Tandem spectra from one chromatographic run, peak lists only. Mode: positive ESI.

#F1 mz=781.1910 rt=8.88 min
- dominant: 781.1917
- trace: 73.0162, 107.9401, 184.8688, 200.8420, 200.9359, 207.0856, 226.9335, 281.0344, 284.8015, 284.9944, 299.0507, 300.0502, 301.0497, 302.8197, 342.7601, 352.7937, 356.0612, 357.0557, 358.0670, 361.0197, 371.0954, 372.0955, 424.0554, 430.0802, 431.0853, 512.7374, 779.4855

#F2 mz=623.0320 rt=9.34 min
- dominant: 540.0038, 623.0314
- major: 477.9853, 558.0156
- minor: 331.9439, 351.9507, 373.9580, 393.9656, 395.9615, 413.9714, 415.9658, 455.9827, 475.9908, 541.0088
- trace: 125.9672, 289.9315, 290.9136, 291.9226, 353.9459, 457.9785, 478.9799

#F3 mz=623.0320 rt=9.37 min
- dominant: 540.0042, 623.0317
- major: 477.9855, 558.0159
- minor: 289.9322, 331.9437, 351.9506, 393.9654, 413.9703, 415.9667, 455.9830, 475.9890, 541.0092
- trace: 291.9286, 329.9503, 349.9548, 353.9490, 373.9569, 457.9740, 559.0206

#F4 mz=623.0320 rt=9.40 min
- dominant: 540.0037, 623.0315
- major: 477.9840, 558.0134
- minor: 289.9311, 331.9456, 351.9513, 393.9630, 413.9691, 415.9665, 455.9824, 457.9796, 475.9880, 541.0057
- trace: 269.9225, 287.9383, 290.9158, 311.9374, 395.9594

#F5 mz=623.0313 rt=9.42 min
- dominant: 540.0049, 623.0314
- major: 477.9867, 558.0147
- minor: 331.9454, 351.9505, 393.9639, 413.9685, 415.9688, 455.9821, 475.9872, 541.0078
- trace: 289.9312, 352.9365, 353.9491, 373.9568, 457.9807

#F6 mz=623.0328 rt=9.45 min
- dominant: 540.0042, 623.0322
- major: 477.9847, 558.0143
- minor: 216.9061, 289.9295, 331.9429, 351.9524, 393.9640, 413.9713, 415.9667, 455.9831, 457.9798, 475.9905, 541.0038
- trace: 269.9224, 290.9121, 291.9263, 333.9384, 373.9599, 478.9867, 559.0161

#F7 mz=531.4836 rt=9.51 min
- dominant: 531.4837
- major: 158.9434
- minor: 90.9477, 175.0177, 184.8721, 226.9353
- trace: 80.9187, 132.9663, 156.9636, 395.1963, 529.3385, 529.4538

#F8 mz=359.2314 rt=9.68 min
- dominant: 359.2310
- minor: 90.9474, 158.9441, 184.8708, 315.1271, 357.2058
- trace: 146.9785, 223.0785

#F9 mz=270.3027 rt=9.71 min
- dominant: 270.3030
- major: 186.2035, 226.2342
- minor: 132.9612, 134.9801, 187.2091, 227.2374
- trace: 184.1836, 268.2487

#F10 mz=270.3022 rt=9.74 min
- dominant: 270.3019
- major: 186.2047
- minor: 102.0994, 226.2385
- trace: 162.1027, 184.1813, 204.0409, 227.2383, 268.2523

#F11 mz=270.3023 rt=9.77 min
- dominant: 270.3019
- major: 186.2019
- minor: 184.1868, 226.2360
- trace: 91.0257, 97.0760, 128.9359, 187.2082

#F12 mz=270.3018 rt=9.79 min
- dominant: 270.3033
- major: 186.2045
- minor: 226.2362, 230.1243, 268.2495
- trace: 100.0824, 148.0659

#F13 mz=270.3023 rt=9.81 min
- dominant: 270.3015
- major: 186.2017
- minor: 69.0350, 204.0444, 226.2358, 230.1240
- trace: 268.2537

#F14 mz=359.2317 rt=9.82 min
- dominant: 359.2318
- minor: 90.9482, 158.9420, 226.9324, 357.1967

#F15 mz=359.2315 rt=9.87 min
- dominant: 359.2317
- minor: 90.9460, 158.9417, 162.9765, 226.9350, 233.1032, 357.1947

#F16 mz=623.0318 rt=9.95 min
- dominant: 540.0045, 623.0310
- major: 475.9900, 477.9869, 558.0145
- minor: 158.9435, 216.9061, 226.9343, 289.9302, 331.9448, 351.9482, 393.9638, 413.9720, 415.9679, 455.9820, 478.9810, 541.0107, 559.0151
- trace: 125.9689, 269.9186, 270.9677, 274.9164, 287.9379, 290.9167, 291.9262, 352.9328, 457.9770

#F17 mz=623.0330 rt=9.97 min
- dominant: 540.0034, 623.0328
- major: 477.9859, 558.0165
- minor: 158.9419, 200.9381, 226.9332, 289.9310, 290.9188, 331.9435, 393.9647, 413.9697, 415.9668, 455.9839, 475.9884, 541.0119
- trace: 216.9052, 269.9242, 309.9398, 329.9487, 351.9532, 353.9440, 414.9507

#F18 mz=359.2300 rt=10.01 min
- dominant: 359.2298
- major: 90.9478
- minor: 158.9406, 226.9305, 357.2026
- trace: 123.0228, 175.0146

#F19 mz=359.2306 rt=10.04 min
- dominant: 359.2325
- minor: 90.9467, 119.0572, 143.0495, 158.9408, 226.9408, 303.1266, 357.1974

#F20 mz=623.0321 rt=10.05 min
- dominant: 540.0040, 623.0314
- major: 477.9852, 558.0152
- minor: 158.9414, 216.9044, 226.9374, 331.9438, 351.9501, 353.9509, 393.9615, 413.9705, 415.9699, 455.9820, 475.9888
- trace: 90.9483, 269.9243, 373.9480, 416.9586, 457.9791, 476.9863, 478.9847, 541.0108, 621.4095

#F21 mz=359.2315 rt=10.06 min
- dominant: 359.2304
- minor: 90.9483, 158.9461, 176.9611, 357.1938
- trace: 226.9280

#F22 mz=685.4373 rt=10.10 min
- dominant: 685.4370
- trace: 226.9348

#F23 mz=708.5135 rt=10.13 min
- dominant: 495.2629, 551.3263, 607.3900, 663.4539
- major: 496.2661, 552.3293, 608.3938, 664.4578
- minor: 439.1975, 553.3353, 609.3962, 665.4623
- trace: 383.1332, 440.2030, 497.2691, 554.3417, 610.4025, 666.4658, 708.5146

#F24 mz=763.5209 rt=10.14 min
- dominant: 101.0438
- minor: 102.0470, 102.1005, 158.9438, 226.9365
- trace: 97.0473, 174.9352, 216.9068, 294.9313, 362.9283, 664.3170

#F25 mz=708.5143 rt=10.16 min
- dominant: 495.2627, 551.3276, 607.3902, 663.4548
- major: 496.2677, 552.3316, 608.3939, 664.4579
- minor: 439.1973, 553.3322, 609.3987, 665.4647
- trace: 158.9430, 200.9332, 226.9383, 383.1387, 440.2023, 497.2685, 554.3342, 610.3966, 708.5070

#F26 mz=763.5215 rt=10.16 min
- dominant: 101.0433
- major: 226.9356
- minor: 90.9464, 102.1018, 158.9427, 200.9374, 216.9050, 761.5445
- trace: 99.0627, 296.9826, 323.1515

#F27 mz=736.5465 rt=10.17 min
- dominant: 226.9351
- minor: 74.0664, 90.9481, 158.9409, 294.9260, 298.9619, 310.9221, 362.9126, 367.1954
- trace: 216.9068, 233.0944, 266.9753, 295.9689, 352.7938, 464.9371, 495.2754, 541.2599

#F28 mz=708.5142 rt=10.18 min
- dominant: 495.2628, 551.3282, 607.3906, 663.4559
- major: 496.2672, 552.3302, 608.3954, 664.4608
- minor: 200.9339, 439.1992, 553.3358, 609.3958, 665.4611
- trace: 90.9477, 158.9418, 226.9359, 307.1058, 336.9209, 383.1289, 384.1387, 440.2014, 441.2184, 497.2678, 554.3445, 663.7248, 666.4694, 706.7290, 708.5128

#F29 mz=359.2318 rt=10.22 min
- dominant: 359.2323
- major: 90.9474, 158.9443
- minor: 156.9608, 207.0762, 226.9335, 357.1917

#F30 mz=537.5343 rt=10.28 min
- dominant: 282.2675
- minor: 281.2831, 283.2704, 299.2939, 300.2982
- trace: 90.9492, 200.9368, 284.2719, 537.5344

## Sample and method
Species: Cyanobacteria
Acquired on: maXis
Run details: method: C18 reversed phase, ESI, maXis Q-TOF
Title: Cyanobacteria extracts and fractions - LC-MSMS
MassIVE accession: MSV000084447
